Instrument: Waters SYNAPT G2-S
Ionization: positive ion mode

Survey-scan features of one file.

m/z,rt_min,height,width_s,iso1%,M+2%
414.267,6.88,8.9e2,37,-,-
541.294,6.88,8.8e2,22,-,-
137.096,6.88,7.6e2,36,-,-
337.198,6.94,7.9e2,32,-,-
649.353,7.02,2.0e3,22,-,-
487.248,7.02,1.7e3,25,-,-
437.211,7.02,1.5e3,41,-,-
523.248,7.02,1.0e3,13,-,-
263.125,7.02,9.2e2,32,-,-
207.138,7.02,7.9e2,53,-,-
364.247,7.02,7.2e2,17,-,-
395.166,7.08,2.5e3,32,-,-
163.148,7.08,2.2e3,17,-,-
267.170,7.08,1.6e3,17,-,-
277.215,7.08,1.3e3,15,-,-
377.230,7.08,1.0e3,37,-,-
251.163,7.08,8.2e2,20,-,-
523.290,7.08,8.2e2,25,-,-
144.993,7.08,4.2e2,56,-,-
321.256,7.16,1.7e3,25,-,-
519.254,7.16,1.2e3,42,-,-
631.345,7.16,1.1e3,28,-,-
303.231,7.16,1.1e3,36,-,-
429.299,7.16,9.2e2,25,-,-
517.220,7.22,2.6e3,28,-,-
455.261,7.22,1.3e3,33,-,-
419.240,7.22,1.3e3,29,-,-
191.179,7.22,7.5e2,25,-,-
153.069,7.22,3.8e2,33,-,-
351.215,7.22,3.8e2,23,-,-
205.122,7.28,2.0e3,33,-,-
515.297,7.28,1.6e3,20,-,-
533.309,7.28,1.4e3,37,-,-
607.275,7.28,1.2e3,37,-,-
471.253,7.28,1.1e3,28,-,-
339.155,7.28,4.7e2,37,-,-
371.164,7.36,1.6e3,33,-,-
495.254,7.36,6.8e2,33,-,-
335.183,7.36,5.5e2,20,-,-
457.274,7.36,4.9e2,21,-,-
184.885,7.36,4.4e2,32,-,-
289.215,7.36,4.3e2,25,-,-
249.184,7.41,2.3e3,32,-,-
203.179,7.41,2.0e3,16,-,-
419.202,7.41,1.1e3,16,-,-
517.238,7.41,9.2e2,23,-,-
415.273,7.41,6.0e2,23,-,-
361.196,7.41,5.1e2,32,-,-
236.938,7.41,3.2e2,32,-,-
465.284,7.41,2.6e2,16,-,-
132.055,7.49,3.0e2,28,-,-
382.165,7.49,2.5e2,21,-,-
449.250,7.55,2.7e3,16,-,-
493.276,7.55,2.6e3,12,-,-
141.984,7.55,1.8e3,175,-,-
245.078,7.55,1.3e3,12,-,-
497.272,7.55,6.6e2,33,-,-
299.200,7.55,5.5e2,16,-,-
156.890,7.55,3.4e2,31,-,-
195.088,7.63,5.9e2,36,-,-
350.254,7.69,2.5e3,28,21,-
491.259,7.69,7.2e2,45,-,-
112.967,7.69,4.9e2,92,-,-
220.111,7.69,3.8e2,20,-,-
535.288,7.69,2.0e2,20,-,-
464.284,7.69,1.9e2,28,-,-
292.225,7.75,8.7e2,12,-,-
336.251,7.82,5.0e2,41,-,-
143.981,7.82,4.3e2,31,-,-
140.996,7.82,3.7e2,33,-,-
531.261,7.82,3.6e2,20,-,-
265.180,7.82,3.0e2,49,-,-
230.140,7.88,2.4e2,36,-,-
134.071,7.88,2.1e2,16,-,-
193.123,7.88,1.9e2,24,-,-
115.965,7.96,2.1e3,166,-,-
305.210,7.96,8.1e2,28,-,-
140.993,7.96,6.2e2,109,-,-
233.079,7.96,2.6e2,56,-,-
275.159,7.96,1.8e2,44,-,-
345.203,8.02,1.8e3,24,-,-
245.151,8.02,8.8e2,23,-,-
293.209,8.02,6.9e2,28,-,-
361.177,8.02,3.4e2,28,-,-
133.975,8.02,3.4e2,79,-,-
291.193,8.02,2.9e2,31,-,-
153.066,8.02,2.6e2,52,-,-
337.104,8.10,2.6e3,15,-,-
351.214,8.10,9.0e2,20,-,-
323.161,8.10,8.3e2,23,21,-
256.299,8.10,7.8e2,20,-,-
259.167,8.10,7.6e2,31,-,-
331.187,8.10,4.1e2,23,-,-
215.889,8.10,2.9e2,92,-,-
137.964,8.10,2.7e2,56,-,-
253.143,8.10,2.3e2,23,-,-
140.962,8.10,2.0e2,56,-,-
375.214,8.15,2.5e3,28,-,-
325.199,8.15,2.8e2,31,-,-
117.960,8.21,1.1e3,170,-,-
